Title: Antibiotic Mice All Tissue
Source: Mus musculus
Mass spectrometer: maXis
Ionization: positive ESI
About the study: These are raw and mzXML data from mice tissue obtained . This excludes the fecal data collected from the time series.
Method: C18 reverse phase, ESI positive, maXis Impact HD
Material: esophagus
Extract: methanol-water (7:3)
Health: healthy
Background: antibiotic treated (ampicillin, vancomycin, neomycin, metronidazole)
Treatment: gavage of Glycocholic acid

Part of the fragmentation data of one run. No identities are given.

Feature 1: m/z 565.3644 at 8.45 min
Masse 184.077 Int. 5
Masse 265.069 Int. 3
Masse 301.112 Int. 5
Masse 435.295 Int. 9
Masse 436.289 Int. 7
Masse 534.744 Int. 3
Masse 547.341 Int. 4
Masse 548.355 Int. 4
Masse 565.363 Int. 100

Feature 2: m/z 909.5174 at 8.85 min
Masse 184.074 Int. 10
Masse 185.074 Int. 8
Masse 203.182 Int. 10
Masse 282.006 Int. 5
Masse 282.976 Int. 7
Masse 283.018 Int. 50
Masse 283.997 Int. 7
Masse 284.991 Int. 5
Masse 285.024 Int. 5
Masse 305.981 Int. 100
Masse 306.980 Int. 18
Masse 342.307 Int. 8
Masse 605.562 Int. 8
Masse 627.527 Int. 8
Masse 628.533 Int. 13
Masse 629.554 Int. 7
Masse 630.480 Int. 5
Masse 637.999 Int. 5
Masse 907.581 Int. 6

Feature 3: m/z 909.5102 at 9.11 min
Masse 268.005 Int. 6
Masse 269.003 Int. 11
Masse 283.019 Int. 26
Masse 283.999 Int. 15
Masse 284.991 Int. 13
Masse 286.000 Int. 14
Masse 305.983 Int. 100
Masse 306.982 Int. 12
Masse 307.978 Int. 12
Masse 341.297 Int. 6
Masse 521.099 Int. 5
Masse 605.557 Int. 12
Masse 627.226 Int. 7
Masse 628.554 Int. 6
Masse 909.521 Int. 22

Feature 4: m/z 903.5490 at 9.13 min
Masse 104.105 Int. 13
Masse 121.102 Int. 6
Masse 149.135 Int. 6
Masse 184.067 Int. 7
Masse 187.142 Int. 10
Masse 188.150 Int. 5
Masse 262.926 Int. 5
Masse 265.986 Int. 7
Masse 266.010 Int. 8
Masse 268.003 Int. 47
Masse 269.004 Int. 19
Masse 270.215 Int. 5
Masse 281.982 Int. 16
Masse 283.998 Int. 100
Masse 284.994 Int. 22
Masse 305.979 Int. 14
Masse 322.010 Int. 17
Masse 323.016 Int. 11
Masse 324.021 Int. 9
Masse 341.310 Int. 6
Masse 506.165 Int. 5
Masse 507.368 Int. 6
Masse 534.252 Int. 8
Masse 548.245 Int. 6
Masse 584.239 Int. 7
Masse 603.440 Int. 5
Masse 603.515 Int. 7
Masse 603.554 Int. 11
Masse 604.546 Int. 12
Masse 605.535 Int. 6
Masse 627.518 Int. 23
Masse 628.543 Int. 23
Masse 647.450 Int. 5
Masse 759.402 Int. 6
Masse 883.496 Int. 9

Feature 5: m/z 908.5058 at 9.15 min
Masse 130.073 Int. 4
Masse 135.116 Int. 5
Masse 184.076 Int. 4
Masse 207.151 Int. 3
Masse 221.008 Int. 3
Masse 268.002 Int. 15
Masse 269.004 Int. 5
Masse 269.999 Int. 4
Masse 283.017 Int. 22
Masse 283.994 Int. 26
Masse 284.990 Int. 6
Masse 285.993 Int. 3
Masse 303.987 Int. 10
Masse 305.937 Int. 7
Masse 305.980 Int. 100
Masse 306.985 Int. 13
Masse 307.977 Int. 8
Masse 322.011 Int. 6
Masse 324.995 Int. 4
Masse 342.304 Int. 5
Masse 351.265 Int. 3
Masse 352.077 Int. 3
Masse 377.026 Int. 4
Masse 491.054 Int. 3
Masse 506.353 Int. 3
Masse 517.259 Int. 3
Masse 562.252 Int. 3
Masse 604.531 Int. 3
Masse 605.550 Int. 4
Masse 627.521 Int. 5
Masse 628.550 Int. 3
Masse 629.564 Int. 9
Masse 649.542 Int. 3
Masse 655.285 Int. 3
Masse 723.503 Int. 3
Masse 908.516 Int. 19

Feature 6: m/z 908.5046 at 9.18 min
Masse 102.093 Int. 6
Masse 121.105 Int. 6
Masse 123.102 Int. 6
Masse 262.900 Int. 5
Masse 267.999 Int. 15
Masse 269.003 Int. 7
Masse 270.009 Int. 7
Masse 283.015 Int. 12
Masse 283.996 Int. 44
Masse 285.000 Int. 12
Masse 285.996 Int. 5
Masse 303.993 Int. 6
Masse 305.980 Int. 100
Masse 306.981 Int. 26
Masse 307.982 Int. 6
Masse 322.021 Int. 10
Masse 341.305 Int. 5
Masse 371.026 Int. 5
Masse 513.136 Int. 5
Masse 604.525 Int. 6
Masse 605.546 Int. 6
Masse 605.589 Int. 8
Masse 606.514 Int. 6
Masse 628.544 Int. 9
Masse 630.532 Int. 6
Masse 906.500 Int. 9
Masse 908.507 Int. 34

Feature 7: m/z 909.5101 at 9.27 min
Masse 104.110 Int. 10
Masse 268.005 Int. 10
Masse 274.899 Int. 5
Masse 283.021 Int. 21
Masse 283.997 Int. 19
Masse 285.000 Int. 15
Masse 285.987 Int. 6
Masse 305.980 Int. 100
Masse 306.979 Int. 16
Masse 307.980 Int. 10
Masse 341.293 Int. 8
Masse 534.343 Int. 5
Masse 603.516 Int. 7
Masse 604.554 Int. 5
Masse 630.563 Int. 6
Masse 909.511 Int. 28

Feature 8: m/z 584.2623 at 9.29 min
Masse 182.086 Int. 5
Masse 198.960 Int. 7
Masse 210.078 Int. 6
Masse 213.075 Int. 6
Masse 227.114 Int. 6
Masse 241.106 Int. 5
Masse 245.945 Int. 5
Masse 256.153 Int. 5
Masse 269.122 Int. 8
Masse 271.114 Int. 14
Masse 286.131 Int. 54
Masse 287.139 Int. 6
Masse 299.137 Int. 100
Masse 300.142 Int. 27
Masse 301.149 Int. 6
Masse 511.240 Int. 9
Masse 569.252 Int. 5
Masse 584.264 Int. 6

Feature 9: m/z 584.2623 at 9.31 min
Masse 123.064 Int. 1
Masse 197.087 Int. 1
Masse 213.104 Int. 2
Masse 223.100 Int. 2
Masse 224.102 Int. 3
Masse 226.107 Int. 1
Masse 227.117 Int. 5
Masse 228.101 Int. 1
Masse 240.122 Int. 1
Masse 241.103 Int. 1
Masse 257.128 Int. 2
Masse 258.105 Int. 1
Masse 259.099 Int. 1
Masse 269.106 Int. 4
Masse 270.111 Int. 1
Masse 271.107 Int. 3
Masse 282.696 Int. 1
Masse 286.034 Int. 1
Masse 286.130 Int. 33
Masse 287.138 Int. 4
Masse 297.123 Int. 2
Masse 298.131 Int. 1
Masse 299.138 Int. 100
Masse 300.140 Int. 14
Masse 301.139 Int. 1
Masse 346.195 Int. 1
Masse 401.097 Int. 1
Masse 417.852 Int. 1
Masse 462.198 Int. 2
Masse 467.228 Int. 1
Masse 511.230 Int. 2
Masse 525.238 Int. 1
Masse 558.007 Int. 2
Masse 567.265 Int. 1
Masse 569.238 Int. 2
Masse 584.255 Int. 2

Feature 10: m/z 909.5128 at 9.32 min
Masse 102.090 Int. 4
Masse 104.107 Int. 5
Masse 146.983 Int. 5
Masse 184.075 Int. 7
Masse 257.958 Int. 4
Masse 264.992 Int. 5
Masse 267.996 Int. 7
Masse 270.220 Int. 4
Masse 283.018 Int. 23
Masse 283.998 Int. 16
Masse 284.998 Int. 4
Masse 285.997 Int. 5
Masse 303.983 Int. 5
Masse 305.980 Int. 100
Masse 306.984 Int. 17
Masse 343.218 Int. 4
Masse 568.125 Int. 5
Masse 588.250 Int. 6
Masse 603.531 Int. 4
Masse 604.542 Int. 9
Masse 605.548 Int. 5
Masse 627.528 Int. 4
Masse 906.544 Int. 5
Masse 909.522 Int. 32

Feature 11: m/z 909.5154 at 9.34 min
Masse 86.099 Int. 3
Masse 97.062 Int. 3
Masse 104.111 Int. 5
Masse 184.044 Int. 3
Masse 184.074 Int. 5
Masse 267.995 Int. 4
Masse 268.999 Int. 5
Masse 270.004 Int. 3
Masse 283.008 Int. 7
Masse 285.990 Int. 7
Masse 305.075 Int. 3
Masse 305.980 Int. 100
Masse 306.932 Int. 3
Masse 306.980 Int. 20
Masse 307.975 Int. 5
Masse 577.519 Int. 4
Masse 590.189 Int. 3
Masse 606.559 Int. 6
Masse 629.511 Int. 3
Masse 763.467 Int. 4
Masse 909.526 Int. 7

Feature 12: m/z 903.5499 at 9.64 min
Masse 184.060 Int. 4
Masse 224.099 Int. 4
Masse 266.004 Int. 4
Masse 268.002 Int. 61
Masse 269.003 Int. 12
Masse 281.983 Int. 7
Masse 282.007 Int. 9
Masse 283.997 Int. 100
Masse 284.992 Int. 13
Masse 286.001 Int. 7
Masse 303.990 Int. 7
Masse 305.977 Int. 13
Masse 322.011 Int. 15
Masse 323.012 Int. 5
Masse 324.026 Int. 7
Masse 324.991 Int. 4
Masse 359.280 Int. 4
Masse 454.293 Int. 9
Masse 544.200 Int. 5
Masse 550.255 Int. 4
Masse 560.229 Int. 4
Masse 565.588 Int. 5
Masse 584.229 Int. 7
Masse 588.277 Int. 4
Masse 590.278 Int. 10
Masse 590.321 Int. 4
Masse 591.300 Int. 4
Masse 603.533 Int. 24
Masse 604.537 Int. 13
Masse 606.276 Int. 5
Masse 627.530 Int. 11
Masse 628.525 Int. 7
Masse 795.464 Int. 4
Masse 868.520 Int. 4
Masse 869.494 Int. 4
Masse 887.528 Int. 4

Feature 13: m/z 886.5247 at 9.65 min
Masse 184.064 Int. 11
Masse 203.196 Int. 4
Masse 240.108 Int. 4
Masse 265.992 Int. 6
Masse 267.959 Int. 5
Masse 268.002 Int. 38
Masse 269.000 Int. 5
Masse 281.977 Int. 10
Masse 282.004 Int. 6
Masse 283.021 Int. 5
Masse 283.960 Int. 8
Masse 283.998 Int. 100
Masse 285.000 Int. 13
Masse 286.011 Int. 6
Masse 305.971 Int. 4
Masse 306.980 Int. 6
Masse 307.972 Int. 5
Masse 322.027 Int. 5
Masse 323.039 Int. 4
Masse 340.023 Int. 6
Masse 341.369 Int. 5
Masse 393.129 Int. 6
Masse 395.320 Int. 4
Masse 478.330 Int. 5
Masse 506.359 Int. 5
Masse 531.246 Int. 5
Masse 588.273 Int. 5
Masse 592.259 Int. 5
Masse 603.527 Int. 22
Masse 604.539 Int. 12
Masse 627.499 Int. 5
Masse 627.533 Int. 8
Masse 628.442 Int. 4
Masse 628.538 Int. 9
Masse 811.822 Int. 4

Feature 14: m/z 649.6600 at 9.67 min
Masse 83.088 Int. 3
Masse 95.085 Int. 4
Masse 97.064 Int. 4
Masse 97.090 Int. 4
Masse 109.105 Int. 4
Masse 110.107 Int. 5
Masse 111.077 Int. 3
Masse 111.113 Int. 3
Masse 112.082 Int. 3
Masse 121.103 Int. 3
Masse 125.095 Int. 3
Masse 128.104 Int. 7
Masse 135.115 Int. 14
Masse 142.123 Int. 8
Masse 173.171 Int. 3
Masse 181.163 Int. 3
Masse 184.125 Int. 4
Masse 198.189 Int. 4
Masse 207.206 Int. 5
Masse 282.232 Int. 4
Masse 303.311 Int. 6
Masse 312.323 Int. 100
Masse 313.328 Int. 31
Masse 321.315 Int. 16
Masse 338.344 Int. 25
Masse 339.263 Int. 4
Masse 339.341 Int. 11

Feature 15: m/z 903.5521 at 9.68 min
Masse 104.114 Int. 7
Masse 179.017 Int. 7
Masse 184.068 Int. 10
Masse 268.010 Int. 39
Masse 269.001 Int. 8
Masse 281.982 Int. 15
Masse 282.006 Int. 14
Masse 283.998 Int. 100
Masse 284.999 Int. 22
Masse 303.984 Int. 15
Masse 305.980 Int. 17
Masse 310.002 Int. 6
Masse 322.013 Int. 14
Masse 323.012 Int. 6
Masse 378.145 Int. 7
Masse 404.044 Int. 6
Masse 434.122 Int. 7
Masse 534.270 Int. 17
Masse 551.258 Int. 7
Masse 565.567 Int. 11
Masse 566.562 Int. 9
Masse 590.285 Int. 11
Masse 602.243 Int. 6
Masse 603.536 Int. 11
Masse 604.549 Int. 7
Masse 606.278 Int. 8
Masse 606.557 Int. 6
Masse 627.508 Int. 7
Masse 868.475 Int. 6
Masse 869.527 Int. 9
Masse 882.496 Int. 6
Masse 886.554 Int. 10
Masse 900.523 Int. 7

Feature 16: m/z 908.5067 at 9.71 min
Masse 104.107 Int. 8
Masse 133.105 Int. 3
Masse 184.063 Int. 4
Masse 208.928 Int. 3
Masse 264.265 Int. 3
Masse 266.993 Int. 4
Masse 268.002 Int. 18
Masse 269.000 Int. 7
Masse 271.003 Int. 3
Masse 282.989 Int. 3
Masse 283.018 Int. 16
Masse 283.998 Int. 32
Masse 285.000 Int. 12
Masse 286.005 Int. 11
Masse 289.988 Int. 3
Masse 303.953 Int. 3
Masse 303.991 Int. 7
Masse 305.979 Int. 100
Masse 306.982 Int. 15
Masse 307.984 Int. 5
Masse 322.015 Int. 5
Masse 323.016 Int. 6
Masse 381.005 Int. 3
Masse 535.262 Int. 3
Masse 591.250 Int. 3
Masse 603.533 Int. 9
Masse 604.468 Int. 3
Masse 604.544 Int. 6
Masse 605.537 Int. 9
Masse 607.532 Int. 3
Masse 608.311 Int. 4
Masse 627.528 Int. 7
Masse 646.270 Int. 3
Masse 689.306 Int. 3
Masse 906.505 Int. 3
Masse 908.505 Int. 33

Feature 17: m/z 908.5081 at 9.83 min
Masse 86.094 Int. 3
Masse 97.101 Int. 2
Masse 104.109 Int. 2
Masse 182.998 Int. 2
Masse 184.077 Int. 3
Masse 228.189 Int. 2
Masse 240.239 Int. 2
Masse 247.168 Int. 2
Masse 247.933 Int. 3
Masse 268.004 Int. 16
Masse 269.003 Int. 4
Masse 270.009 Int. 2
Masse 283.025 Int. 4
Masse 283.999 Int. 32
Masse 284.999 Int. 17
Masse 286.000 Int. 8
Masse 289.981 Int. 2
Masse 297.091 Int. 2
Masse 303.985 Int. 3
Masse 305.979 Int. 100
Masse 306.974 Int. 5
Masse 307.983 Int. 7
Masse 322.019 Int. 4
Masse 341.308 Int. 3
Masse 363.289 Int. 3
Masse 506.363 Int. 2
Masse 535.262 Int. 2
Masse 603.527 Int. 3
Masse 604.530 Int. 6
Masse 604.576 Int. 2
Masse 605.513 Int. 2
Masse 605.562 Int. 3
Masse 606.562 Int. 3
Masse 627.542 Int. 4
Masse 839.561 Int. 2
Masse 908.511 Int. 21

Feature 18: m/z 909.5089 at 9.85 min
Masse 147.032 Int. 3
Masse 266.994 Int. 3
Masse 268.002 Int. 10
Masse 269.000 Int. 3
Masse 283.023 Int. 4
Masse 283.997 Int. 18
Masse 285.001 Int. 3
Masse 286.002 Int. 4
Masse 298.003 Int. 3
Masse 303.987 Int. 7
Masse 305.983 Int. 100
Masse 306.982 Int. 22
Masse 307.973 Int. 8
Masse 322.010 Int. 3
Masse 342.334 Int. 3
Masse 349.269 Int. 3
Masse 353.070 Int. 4
Masse 487.829 Int. 3
Masse 527.182 Int. 3
Masse 603.548 Int. 6
Masse 604.511 Int. 5
Masse 605.555 Int. 3
Masse 609.552 Int. 3
Masse 624.233 Int. 3
Masse 628.256 Int. 3
Masse 650.533 Int. 3
Masse 747.490 Int. 3

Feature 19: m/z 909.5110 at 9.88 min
Masse 104.109 Int. 5
Masse 109.107 Int. 4
Masse 184.073 Int. 4
Masse 213.118 Int. 3
Masse 252.257 Int. 3
Masse 260.922 Int. 3
Masse 268.014 Int. 8
Masse 269.008 Int. 5
Masse 282.878 Int. 3
Masse 283.019 Int. 8
Masse 283.997 Int. 16
Masse 303.981 Int. 4
Masse 305.940 Int. 5
Masse 305.981 Int. 100
Masse 306.980 Int. 12
Masse 307.994 Int. 4
Masse 323.015 Int. 3
Masse 324.020 Int. 7
Masse 327.097 Int. 3
Masse 562.229 Int. 3
Masse 588.238 Int. 4
Masse 605.535 Int. 3
Masse 606.553 Int. 4
Masse 607.287 Int. 4
Masse 909.513 Int. 21

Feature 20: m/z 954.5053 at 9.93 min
Masse 148.985 Int. 4
Masse 149.080 Int. 5
Masse 180.869 Int. 5
Masse 184.073 Int. 100
Masse 185.074 Int. 6
Masse 268.001 Int. 10
Masse 305.979 Int. 6
Masse 750.501 Int. 5
Masse 786.493 Int. 5
Masse 786.609 Int. 26
Masse 787.580 Int. 6
Masse 808.584 Int. 7
Masse 809.588 Int. 4
Masse 908.496 Int. 4
Masse 909.549 Int. 4
Masse 911.516 Int. 4

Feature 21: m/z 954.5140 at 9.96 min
Masse 146.986 Int. 6
Masse 184.074 Int. 100
Masse 206.102 Int. 5
Masse 208.908 Int. 6
Masse 305.983 Int. 18
Masse 749.538 Int. 6
Masse 786.506 Int. 6
Masse 786.603 Int. 29
Masse 787.611 Int. 5
Masse 808.541 Int. 6
Masse 808.577 Int. 9
Masse 809.589 Int. 5
Masse 810.595 Int. 5
Masse 908.531 Int. 6
Masse 909.510 Int. 7

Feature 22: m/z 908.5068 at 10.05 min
Masse 148.121 Int. 3
Masse 174.966 Int. 3
Masse 240.228 Int. 2
Masse 249.266 Int. 3
Masse 264.269 Int. 4
Masse 268.002 Int. 19
Masse 269.004 Int. 8
Masse 270.006 Int. 4
Masse 281.977 Int. 5
Masse 282.974 Int. 3
Masse 283.020 Int. 5
Masse 283.996 Int. 45
Masse 284.031 Int. 3
Masse 284.975 Int. 6
Masse 285.003 Int. 17
Masse 285.978 Int. 3
Masse 289.987 Int. 5
Masse 303.994 Int. 6
Masse 305.917 Int. 5
Masse 305.979 Int. 100
Masse 306.986 Int. 10
Masse 307.984 Int. 4
Masse 314.035 Int. 3
Masse 322.014 Int. 8
Masse 323.019 Int. 3
Masse 362.146 Int. 3
Masse 367.303 Int. 3
Masse 455.169 Int. 3
Masse 534.276 Int. 3
Masse 592.284 Int. 3
Masse 604.250 Int. 3
Masse 604.548 Int. 8
Masse 605.541 Int. 6
Masse 628.511 Int. 3
Masse 629.568 Int. 7
Masse 908.517 Int. 19

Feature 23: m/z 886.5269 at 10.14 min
Masse 102.091 Int. 6
Masse 136.123 Int. 7
Masse 175.131 Int. 5
Masse 183.037 Int. 7
Masse 184.078 Int. 7
Masse 203.180 Int. 7
Masse 207.940 Int. 6
Masse 239.247 Int. 7
Masse 266.991 Int. 7
Masse 267.267 Int. 9
Masse 268.003 Int. 56
Masse 269.008 Int. 10
Masse 281.969 Int. 6
Masse 282.000 Int. 7
Masse 282.278 Int. 6
Masse 283.934 Int. 8
Masse 283.999 Int. 100
Masse 284.995 Int. 21
Masse 305.982 Int. 18
Masse 306.974 Int. 15
Masse 307.982 Int. 8
Masse 322.021 Int. 14
Masse 324.086 Int. 6
Masse 326.007 Int. 8
Masse 501.138 Int. 6
Masse 542.170 Int. 5
Masse 544.196 Int. 6
Masse 560.196 Int. 6
Masse 584.226 Int. 6
Masse 592.282 Int. 9
Masse 603.537 Int. 29
Masse 604.522 Int. 15
Masse 605.547 Int. 8
Masse 729.343 Int. 9
Masse 884.508 Int. 6
Masse 884.637 Int. 7

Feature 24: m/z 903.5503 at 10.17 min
Masse 104.112 Int. 3
Masse 137.132 Int. 3
Masse 147.917 Int. 3
Masse 184.070 Int. 9
Masse 266.005 Int. 4
Masse 268.005 Int. 40
Masse 269.000 Int. 6
Masse 282.003 Int. 5
Masse 283.955 Int. 4
Masse 283.997 Int. 100
Masse 284.997 Int. 15
Masse 305.975 Int. 12
Masse 322.010 Int. 25
Masse 324.008 Int. 3
Masse 324.037 Int. 5
Masse 339.303 Int. 3
Masse 434.102 Int. 4
Masse 440.154 Int. 4
Masse 520.575 Int. 3
Masse 530.219 Int. 3
Masse 544.193 Int. 3
Masse 584.230 Int. 5
Masse 585.253 Int. 4
Masse 586.225 Int. 5
Masse 590.293 Int. 12
Masse 591.297 Int. 5
Masse 603.556 Int. 8
Masse 604.529 Int. 9
Masse 605.565 Int. 4
Masse 606.283 Int. 7
Masse 621.256 Int. 4
Masse 760.390 Int. 3
Masse 868.529 Int. 7
Masse 869.517 Int. 3
Masse 886.536 Int. 3
Masse 900.487 Int. 5

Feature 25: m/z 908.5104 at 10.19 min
Masse 86.879 Int. 5
Masse 102.094 Int. 5
Masse 104.107 Int. 5
Masse 105.068 Int. 6
Masse 185.982 Int. 5
Masse 186.939 Int. 5
Masse 240.215 Int. 5
Masse 257.940 Int. 5
Masse 268.006 Int. 23
Masse 269.009 Int. 10
Masse 270.008 Int. 5
Masse 271.011 Int. 5
Masse 283.022 Int. 15
Masse 283.998 Int. 45
Masse 284.997 Int. 22
Masse 285.994 Int. 9
Masse 303.963 Int. 5
Masse 303.983 Int. 6
Masse 305.980 Int. 100
Masse 306.982 Int. 22
Masse 377.134 Int. 5
Masse 430.079 Int. 6
Masse 506.353 Int. 6
Masse 535.196 Int. 5
Masse 542.318 Int. 5
Masse 586.243 Int. 6
Masse 592.294 Int. 6
Masse 603.264 Int. 5
Masse 604.531 Int. 7
Masse 605.553 Int. 15
Masse 606.170 Int. 4
Masse 624.242 Int. 6
Masse 908.520 Int. 30

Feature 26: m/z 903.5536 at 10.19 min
Masse 86.098 Int. 3
Masse 184.074 Int. 12
Masse 224.086 Int. 3
Masse 265.991 Int. 7
Masse 268.003 Int. 40
Masse 269.001 Int. 14
Masse 282.008 Int. 3
Masse 283.999 Int. 100
Masse 284.998 Int. 12
Masse 285.995 Int. 4
Masse 286.950 Int. 3
Masse 303.985 Int. 3
Masse 305.988 Int. 6
Masse 322.007 Int. 16
Masse 323.011 Int. 7
Masse 393.141 Int. 3
Masse 417.095 Int. 3
Masse 504.148 Int. 3
Masse 506.367 Int. 5
Masse 511.213 Int. 3
Masse 548.255 Int. 3
Masse 550.252 Int. 6
Masse 564.200 Int. 3
Masse 584.252 Int. 7
Masse 586.234 Int. 6
Masse 590.280 Int. 4
Masse 591.302 Int. 5
Masse 602.247 Int. 3
Masse 603.533 Int. 16
Masse 604.541 Int. 10
Masse 606.279 Int. 5
Masse 627.535 Int. 5
Masse 671.323 Int. 4
Masse 868.510 Int. 7
Masse 883.491 Int. 4
Masse 901.518 Int. 3

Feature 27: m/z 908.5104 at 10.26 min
Masse 104.105 Int. 3
Masse 123.116 Int. 2
Masse 149.135 Int. 3
Masse 155.067 Int. 3
Masse 205.187 Int. 3
Masse 268.003 Int. 18
Masse 269.014 Int. 5
Masse 270.012 Int. 3
Masse 281.980 Int. 3
Masse 283.018 Int. 7
Masse 284.001 Int. 22
Masse 285.009 Int. 9
Masse 305.939 Int. 4
Masse 305.981 Int. 100
Masse 306.983 Int. 15
Masse 307.987 Int. 4
Masse 323.011 Int. 3
Masse 323.999 Int. 2
Masse 351.226 Int. 2
Masse 356.052 Int. 2
Masse 455.359 Int. 2
Masse 469.285 Int. 3
Masse 551.255 Int. 3
Masse 560.185 Int. 4
Masse 584.221 Int. 2
Masse 585.220 Int. 3
Masse 594.277 Int. 3
Masse 603.528 Int. 2
Masse 604.533 Int. 2
Masse 605.545 Int. 5
Masse 606.581 Int. 3
Masse 632.624 Int. 3
Masse 746.487 Int. 3
Masse 758.344 Int. 2
Masse 905.727 Int. 2
Masse 908.514 Int. 18

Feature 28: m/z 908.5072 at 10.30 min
Masse 86.100 Int. 3
Masse 104.108 Int. 3
Masse 140.066 Int. 3
Masse 255.120 Int. 3
Masse 265.943 Int. 3
Masse 268.005 Int. 14
Masse 269.996 Int. 8
Masse 283.022 Int. 3
Masse 283.998 Int. 17
Masse 284.997 Int. 6
Masse 285.997 Int. 5
Masse 287.010 Int. 3
Masse 289.977 Int. 4
Masse 303.988 Int. 7
Masse 305.981 Int. 100
Masse 306.985 Int. 12
Masse 307.976 Int. 6
Masse 322.009 Int. 4
Masse 324.016 Int. 5
Masse 371.118 Int. 3
Masse 431.077 Int. 4
Masse 453.277 Int. 3
Masse 463.271 Int. 3
Masse 485.249 Int. 3
Masse 554.305 Int. 3
Masse 591.300 Int. 4
Masse 603.560 Int. 5
Masse 604.530 Int. 12
Masse 618.614 Int. 3
Masse 627.537 Int. 3
Masse 908.514 Int. 24

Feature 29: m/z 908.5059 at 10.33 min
Masse 86.095 Int. 5
Masse 104.103 Int. 3
Masse 149.134 Int. 3
Masse 240.104 Int. 3
Masse 264.253 Int. 3
Masse 265.069 Int. 3
Masse 267.006 Int. 2
Masse 268.010 Int. 5
Masse 269.003 Int. 3
Masse 281.992 Int. 3
Masse 283.020 Int. 11
Masse 284.000 Int. 22
Masse 284.999 Int. 8
Masse 303.984 Int. 6
Masse 305.982 Int. 100
Masse 306.982 Int. 25
Masse 307.978 Int. 3
Masse 311.263 Int. 3
Masse 322.005 Int. 5
Masse 324.018 Int. 5
Masse 327.016 Int. 3
Masse 341.321 Int. 3
Masse 534.278 Int. 3
Masse 591.275 Int. 3
Masse 592.310 Int. 3
Masse 605.529 Int. 3
Masse 605.565 Int. 3
Masse 628.541 Int. 3
Masse 629.552 Int. 3
Masse 630.530 Int. 3
Masse 670.649 Int. 3
Masse 681.235 Int. 3
Masse 908.518 Int. 28

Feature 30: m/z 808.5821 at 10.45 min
Masse 86.093 Int. 6
Masse 146.982 Int. 40
Masse 164.997 Int. 4
Masse 184.074 Int. 100
Masse 267.268 Int. 5
Masse 341.305 Int. 4
Masse 508.222 Int. 4
Masse 510.465 Int. 5
Masse 540.318 Int. 4
Masse 603.549 Int. 14
Masse 625.525 Int. 16
Masse 626.488 Int. 5
Masse 626.533 Int. 5
Masse 749.513 Int. 13
Masse 750.511 Int. 9
Masse 808.581 Int. 25
